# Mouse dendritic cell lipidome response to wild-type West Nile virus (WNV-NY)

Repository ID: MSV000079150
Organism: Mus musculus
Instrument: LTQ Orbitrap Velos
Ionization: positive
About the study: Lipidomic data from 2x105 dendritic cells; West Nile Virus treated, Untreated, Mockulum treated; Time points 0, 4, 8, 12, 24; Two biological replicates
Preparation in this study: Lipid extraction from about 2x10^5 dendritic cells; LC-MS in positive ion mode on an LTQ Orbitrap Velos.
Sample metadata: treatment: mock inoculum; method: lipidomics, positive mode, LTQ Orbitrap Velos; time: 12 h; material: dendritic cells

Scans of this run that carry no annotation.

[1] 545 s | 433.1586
147.1693	2
159.0452	4
163.0766	1
187.0970	1
193.0317	1
215.1853	11
223.0193	9
225.2081	1
226.9328	2
245.0127	13
279.1190	34
321.0088	47
321.8915	2
323.0025	4
335.2251	9
377.1352	100
388.2960	5
415.1882	4
416.3172	2

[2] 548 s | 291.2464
89.1126	4
137.1158	4
147.1122	4
149.0227	4
151.0057	13
170.0269	4
173.1738	5
177.0917	8
179.1252	8
180.9953	3
189.1952	4
192.9647	8
195.1320	4
203.2149	10
207.2248	7
219.1043	4
221.2123	5
231.1395	8
235.1329	8
245.1914	13
249.3143	3
255.2053	5
256.2321	3
259.1823	9
263.2545	12
273.1792	100
274.1894	32
275.0559	5

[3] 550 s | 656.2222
257.2136	2
291.1687	2
311.0010	2
409.4168	3
429.1773	3
439.1068	3
441.2098	2
465.2492	3
467.1432	4
490.4302	2
496.2566	6
497.2230	11
524.1194	2
544.1368	6
562.5802	3
596.3526	3
599.3542	9
600.4565	10
611.2356	100
612.2122	3
613.0559	6
623.5129	2
625.5151	3
633.3710	2
637.4009	2
638.4085	11
639.5955	11
647.0690	2

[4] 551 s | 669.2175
286.6833	30
295.1945	27
430.6658	59
462.1448	38
495.2680	40
496.4686	52
510.3386	20
557.1718	33
573.5294	28
591.0953	21
609.4593	19
613.3616	48
624.3882	54
625.1030	17
626.4452	25
628.0137	40
630.9323	46
632.9370	46
634.2855	27
639.0628	54
641.1069	41
641.7811	26
648.1302	23
651.5977	100
652.4708	43
658.5283	20
659.6729	22
660.6700	62

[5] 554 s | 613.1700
117.1411	1
147.1179	3
148.1221	2
157.8083	1
163.0171	1
164.0212	1
174.1582	1
189.1645	1
219.1716	1
239.0491	2
240.0520	1
295.1108	1
296.1162	1
297.1212	1
352.1482	1
359.2339	1
394.9969	2
408.1714	1
423.0042	15
424.0075	21
425.0090	36
466.2529	1
500.0367	2
501.0410	3
555.0942	1
556.1041	11
557.1050	51
613.1688	100

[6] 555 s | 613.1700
500.0794	1
501.1017	1
555.2249	13
556.2038	76
557.1147	100
557.8016	5

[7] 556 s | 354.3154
103.0763	100
119.9638	4
181.9038	5
182.9257	4
184.1211	6
198.9417	7
285.0121	45
311.2704	5
336.2281	7

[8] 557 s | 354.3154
103.1070	77
161.1290	4
163.1299	4
175.2063	33
194.0840	5
199.1350	4
235.1232	4
266.9978	37
273.1299	5
279.0807	3
280.0539	6
281.0450	17
282.2845	6
285.1542	4
291.3594	11
294.2777	3
295.1462	4
298.1789	3
301.1559	3
308.2191	5
309.3029	58
318.2435	5
322.3368	5
323.2719	41
324.2458	3
325.0359	3
336.2820	100
337.2785	47

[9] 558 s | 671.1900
423.0045	11
499.0339	4
555.1003	54
556.1007	1
611.1631	100
612.1694	4

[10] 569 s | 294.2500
170.0517	6
184.0427	1
196.1197	14
238.1794	1
241.1483	4
259.1530	12
276.2234	24
277.1792	100

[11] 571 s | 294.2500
161.0751	1
170.0873	6
179.1364	1
196.1669	16
210.1400	1
238.2464	1
241.1935	3
259.1916	11
276.2356	20
277.2094	100

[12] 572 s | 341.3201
129.1169	1
239.2088	4
241.2510	5
243.3041	2
251.2792	1
253.1276	1
257.1630	4
266.0505	1
267.2592	4
269.2696	32
278.2187	100
279.2258	4
281.2698	4
285.1315	7
287.2593	2
295.3105	11
296.3143	13
299.2184	2
305.3073	3
309.2293	6
310.3339	3
311.1282	3
313.2072	3
323.2586	64
324.3072	13
325.1996	2

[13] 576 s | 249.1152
133.0772	3
147.0735	4
149.0996	4
150.8903	1
156.8259	1
161.1315	3
163.1821	1
165.1563	5
167.1093	2
169.1365	3
176.1331	2
177.2242	2
179.1673	6
179.9187	1
189.1699	7
191.1884	5
192.1388	2
193.1469	19
203.0692	2
205.0475	5
207.0639	7
214.1833	3
217.0451	100
217.8814	2
221.0889	28
231.1250	45
232.0846	6
239.0939	1

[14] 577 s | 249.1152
107.0744	2
109.1073	1
133.1215	3
133.8576	3
135.1277	2
137.1127	2
147.1733	3
151.1269	2
161.1603	4
163.1217	1
165.2154	2
177.2086	2
190.2009	1
191.1355	2
193.0834	31
205.2244	1
207.1352	1
213.2370	5
214.1641	1
217.0522	100
221.1068	14
231.1504	52
232.1226	4

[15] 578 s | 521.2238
255.2539	3
256.3078	2
294.1540	2
303.2385	3
333.9069	3
369.2147	9
391.1451	4
411.1369	2
420.3419	2
431.5230	5
432.9502	3
445.3152	8
449.1225	54
450.4381	3
458.3137	3
461.2360	6
463.3353	29
465.1170	100
467.2079	16
468.2530	4
474.2033	3
476.5027	2
486.4366	4
489.1108	4
503.1610	38
504.3272	18
505.1967	4
512.6786	5

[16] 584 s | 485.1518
122.9151	5
290.0319	7
291.1622	10
359.1137	6
387.2665	7
398.2688	8
402.3578	9
405.9606	9
421.3950	10
423.2772	12
425.4358	11
427.2128	6
439.3390	42
440.3175	35
443.1547	12
444.1158	6
449.0893	24
450.3680	19
453.3104	33
454.2172	11
455.3347	11
457.2946	11
465.0542	11
467.2211	100
468.3586	74
469.4416	7
476.2369	41
476.8890	11

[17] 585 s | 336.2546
175.0468	5
195.0947	7
196.0792	8
221.1792	8
223.0962	6
225.1878	6
233.1454	9
239.3040	8
241.2029	8
246.1592	5
248.2661	8
250.1814	5
262.1883	8
264.1655	22
279.2776	9
280.1837	51
281.2590	7
290.2103	7
291.3179	16
294.3286	16
300.2319	10
301.2418	10
304.1400	9
308.3820	21
309.3725	8
310.1041	9
318.3584	67
319.2739	100

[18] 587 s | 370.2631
96.0651	1
109.0912	1
109.0959	1
110.1019	2
113.9338	2
117.0801	1
154.9164	2
181.0507	2
198.8019	2
209.1187	8
237.1143	100
265.1824	3
269.1406	35
293.1774	65
325.2038	16
328.0866	3
353.1118	40

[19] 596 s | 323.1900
183.1247	2
194.1071	2
207.1317	4
209.0885	4
231.2002	2
233.1892	1
235.1542	1
239.1277	49
243.2589	1
249.2136	5
259.3127	1
261.2414	4
263.2829	3
264.0685	1
267.1522	9
277.1271	16
278.2375	100
279.3167	5
287.2958	2
291.1240	55
292.0594	1
295.2830	1
302.9057	1
305.2197	26
306.2194	31

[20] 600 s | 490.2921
194.9478	92
227.1433	6
273.2837	5
279.2213	4
291.1834	5
355.8654	5
361.7327	5
369.2698	5
397.8922	7
400.2453	4
402.2637	5
409.3067	5
411.2056	4
413.3137	10
427.2887	26
430.2059	6
431.1466	5
435.2679	27
437.5042	6
445.2904	54
446.1716	8
449.1396	6
455.4006	23
458.2704	7
471.3449	7
472.2522	77
473.2617	100
475.8481	8

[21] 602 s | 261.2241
81.0641	2
95.0918	2
99.0610	2
107.1143	2
109.1040	2
121.0715	5
123.0621	2
131.0665	3
133.1035	2
135.0366	10
137.1197	2
145.0293	4
147.0548	5
149.0656	13
153.0387	5
159.0308	5
161.0671	7
163.0933	17
173.0894	8
175.0970	3
177.0632	8
187.0909	5
189.1709	1
201.1660	3
215.1221	2
233.1658	5
243.1438	100
243.8546	6

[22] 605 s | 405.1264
175.0627	2
255.1657	1
267.3073	2
313.9262	1
317.3180	2
321.2087	1
329.2416	2
331.2053	2
333.2428	1
342.2388	2
345.2613	6
349.0477	100
349.9169	3
359.3780	2
360.3519	1
369.3410	1
373.2377	3
375.3735	1
387.1783	32
388.1815	4

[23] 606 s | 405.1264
162.9167	2
175.1355	1
227.1384	1
255.1833	3
279.3116	2
281.0046	1
289.2571	2
305.1037	1
313.1835	2
331.2964	1
345.2037	2
349.0692	100
349.7293	5
359.2287	1
360.3494	1
361.3055	2
369.2276	1
373.1599	2
375.3410	1
386.2147	2
387.2145	49
388.3237	3

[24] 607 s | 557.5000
280.3298	3
409.2811	1
428.4181	2
439.5030	1
442.3122	2
445.5398	1
455.4603	1
485.4564	1
501.2085	3
505.4666	5
512.6219	2
522.5156	15
523.4666	25
539.4545	7
540.4653	100
541.5977	2

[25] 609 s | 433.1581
147.0976	1
159.0190	3
162.9902	1
187.1659	2
189.1468	2
192.9843	1
205.0248	1
215.1190	12
223.0233	12
227.0072	3
244.9684	15
271.2058	3
279.1127	34
321.0103	39
322.9133	1
335.1860	9
377.0969	100
377.9452	2
388.2555	1
415.3399	2
416.3137	2

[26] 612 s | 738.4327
173.0432	2
177.2019	3
187.0620	2
201.0586	2
243.2006	17
261.0694	25
274.2541	6
278.2055	97
278.8989	10
405.1478	5
459.9099	2
461.1570	100
538.2822	3
593.6853	5
616.6193	3
663.4928	4
666.4094	3
675.5233	3
680.3569	3
689.7661	3
694.4288	3
695.1030	2
703.5581	6
710.3580	5
720.3213	19
721.3394	6
723.9161	3
728.8273	3

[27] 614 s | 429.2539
98.9852	15
125.0610	1
149.0462	3
167.0565	2
174.1519	1
175.1128	3
193.1242	3
201.1297	2
208.9554	5
211.1348	2
219.1400	100
331.3218	2
341.0208	4
359.0316	13
384.1490	1

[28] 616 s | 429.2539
175.2228	2
201.1792	1
208.9436	3
211.0784	4
219.0833	100
220.0338	1
279.1295	1
318.8787	13
330.3557	3
341.0220	22
342.0663	3
348.4138	1
365.7209	2
371.3128	2
383.3128	4
384.3172	1
393.3167	1
397.2970	1
410.3629	1
411.2537	14
412.3427	3

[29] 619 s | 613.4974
244.1881	2
355.0517	9
356.0524	11
357.0920	25
358.0582	13
359.1068	4
367.9445	3
372.0877	4
374.2187	3
377.1977	6
433.1017	2
434.0708	2
508.3933	2
516.2324	3
528.4515	5
550.4263	5
553.1638	5
554.3421	4
556.2493	24
557.2223	100
558.2261	27
570.2418	7
577.5224	2
580.1119	4
595.4325	27
596.3568	21
597.2850	5
604.8452	7

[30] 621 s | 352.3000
127.1147	14
167.0825	16
169.1348	39
207.1537	19
209.0342	14
223.1462	26
243.0905	22
263.9239	14
270.8033	17
311.1040	13
316.2256	38
352.3012	100

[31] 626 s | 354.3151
103.0667	57
125.0733	3
151.0643	1
160.0739	2
169.9894	4
175.0405	28
196.1794	1
210.0702	2
266.9735	25
268.1796	2
269.1374	11
271.1451	4
281.2216	2
282.1096	5
291.2758	31
294.1099	4
295.3372	7
298.1159	2
300.2617	2
309.2231	100
317.0059	4
322.3658	2
323.3183	2
324.1724	4
325.0863	12
336.3262	24
337.4164	27
340.2004	2

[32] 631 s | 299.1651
148.0426	2
159.1842	2
167.0978	2
170.8934	3
183.1124	2
184.9909	14
187.0670	3
197.2500	2
207.0820	2
211.1959	2
225.2514	3
225.9838	2
227.0984	15
239.1263	5
243.0321	46
245.2039	2
249.0665	2
253.1675	13
255.1788	2
257.2540	3
263.2450	8
264.1814	6
267.2519	4
268.3099	2
271.1016	17
281.1945	100
282.2526	12
283.0742	3

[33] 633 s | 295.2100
149.1121	2
156.1410	2
157.1807	2
161.1908	2
170.0886	2
171.0705	2
175.1471	2
176.1079	3
179.2294	2
180.1784	2
181.1550	2
196.1555	5
197.1676	9
221.1951	2
231.1764	3
232.2899	2
235.1130	2
237.2447	1
238.1690	3
239.0911	9
242.1784	7
259.1874	11
260.1883	30
263.2664	3
267.1895	3
276.2759	7
277.2217	89
278.2103	100

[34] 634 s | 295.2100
149.1407	1
151.1172	1
156.1184	2
162.1954	2
170.1835	2
171.1090	2
175.1457	2
179.1873	2
180.1071	4
193.2202	2
196.1516	7
197.1642	10
211.1798	2
218.2262	2
225.2376	2
231.1972	3
238.1566	4
239.0956	11
241.2649	3
242.1632	10
249.2852	3
259.2155	13
260.2106	36
263.2101	4
267.2246	3
276.2493	10
277.2098	91
278.1946	100

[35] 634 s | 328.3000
98.9849	100
105.0347	85
106.0377	36
128.9887	18
195.0354	22
253.9520	17
290.8582	21
300.8177	20

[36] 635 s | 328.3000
105.0273	7
106.1399	6
174.8681	16
177.0220	5
209.1850	4
244.2670	6
247.1124	6
249.1487	5
250.9243	83
252.0056	31
253.0404	94
254.2035	7
256.0962	9
268.1607	9
271.2268	12
282.3149	9
283.2310	50
284.2292	6
287.1095	16
292.3410	10
293.2554	5
294.3127	7
296.2270	25
298.1411	6
300.2319	10
310.2351	100
311.1935	65
319.1572	14

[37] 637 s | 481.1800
369.2079	2
387.2183	3
395.1395	24
425.1283	66
425.9232	3
433.1880	3
451.1665	100
452.0617	2
463.3828	1

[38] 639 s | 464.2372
96.9504	4
157.0917	4
165.0323	12
183.0431	43
194.0590	6
210.7536	5
212.0706	5
229.0046	100
258.0312	7
275.0105	9
313.1222	6
340.3777	4
351.2797	4
358.7423	4
361.0949	5
379.1116	20
381.1354	4
386.8112	4
387.3004	4
388.3879	5
393.0873	14
408.1071	31
409.0457	10
417.1616	27
433.0834	12
435.1730	61

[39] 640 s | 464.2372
164.9891	3
193.9824	2
195.0143	12
211.9233	4
228.9705	13
257.9735	26
313.1772	16
332.3362	2
366.3102	2
372.2002	1
379.0468	2
379.9579	2
399.8736	2
404.2892	3
407.1443	23
408.1063	100
409.0481	23
411.7039	2
417.0900	13
419.3425	6
429.3524	2
430.3456	2
432.1826	2
433.1110	31
435.1523	89
436.0110	2
446.1844	27
447.2420	37

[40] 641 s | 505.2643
108.0454	5
165.0327	5
241.0647	2
297.1281	4
353.1908	26
391.1471	14
411.1855	1
447.2104	100
448.2150	4

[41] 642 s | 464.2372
193.9650	4
195.0700	6
212.1666	5
229.0356	17
257.9982	21
293.0117	3
304.1845	2
313.1356	13
325.2662	3
338.3341	2
341.1024	2
382.2027	2
401.2855	3
404.3319	3
406.3119	4
407.2541	13
408.1092	63
409.1103	21
417.1485	7
419.0561	5
428.6649	4
433.1641	32
435.1707	100
446.3410	15
447.2301	24
448.7003	2
456.4405	2
458.7828	3

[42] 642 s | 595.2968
108.0456	12
112.0588	3
137.8904	2
151.9465	3
160.1870	2
238.0727	3
253.2081	3
272.9450	3
273.8916	2
311.3145	3
315.3148	3
352.8819	3
395.1056	5
417.3150	2
425.1173	8
451.1693	17
475.8679	2
481.1793	100
502.1086	13

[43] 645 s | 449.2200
95.0266	1
165.0328	3
166.0363	1
241.0651	1
242.0675	1
297.1274	1
298.1313	3
299.1337	1
336.0890	1
353.1911	6
354.1945	33
355.1970	18
391.1468	4
392.1507	18
393.1532	11
449.2166	100

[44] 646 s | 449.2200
242.1487	1
297.1434	1
298.1467	3
335.1298	1
336.0973	2
353.2695	9
354.2124	72
355.2110	15
391.2076	23
392.1784	100
393.1557	21

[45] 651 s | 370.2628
175.0166	2
176.0216	2
209.1196	4
218.1644	2
237.1143	88
257.0598	4
258.0623	5
265.1819	5
280.1740	2
281.1822	2
293.1775	100
313.1227	9
314.1263	44
325.2035	2
328.0844	10
346.0564	1
353.1800	2

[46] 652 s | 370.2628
293.1247	100
294.0959	1
313.1357	9
314.1194	31
325.1763	16
329.0179	1
352.2968	2
353.3248	1

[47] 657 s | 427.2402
189.1407	6
203.0863	3
217.1319	5
243.2266	4
265.1928	13
281.2191	6
301.1114	3
311.1774	4
337.1842	24
339.2997	9
354.3279	4
355.2329	62
363.2484	4
364.2578	4
367.1651	13
369.1221	7
381.2822	15
382.2837	3
383.3214	7
386.2733	3
395.1582	5
397.1664	13
403.6756	3
408.4835	11
409.2561	100
410.3474	18
411.0631	4
427.2422	23

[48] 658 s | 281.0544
109.0565	2
114.0983	2
123.1565	2
135.1037	3
137.1669	2
142.1043	3
147.1597	2
149.1114	3
151.1877	3
154.1896	2
162.1620	2
165.2042	5
170.2088	3
175.2226	2
179.1898	2
184.2024	4
198.1612	2
210.2235	2
211.0758	2
225.2135	2
244.2870	3
245.2162	39
246.2076	28
249.2066	3
262.2760	5
263.2061	100
264.1992	65
265.0189	2

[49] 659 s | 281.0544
115.1002	4
135.1348	4
140.0082	2
142.1508	3
149.1579	3
150.1087	2
151.1619	3
153.1596	2
156.1507	5
163.1920	3
164.1825	3
165.1553	5
166.1443	2
179.1902	4
185.2366	3
196.2279	2
207.1426	2
210.2175	2
211.1981	3
217.2128	2
221.2538	2
225.2012	4
245.2386	43
246.2572	36
249.1694	2
253.2942	2
263.2116	100
264.2401	92

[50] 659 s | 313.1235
83.0755	53
174.9923	24
227.0433	7
231.0682	3
239.0279	1
243.0750	2
257.0582	100
283.1116	2
295.2090	3
296.2972	3

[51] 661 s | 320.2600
303.2353	2
320.2592	100
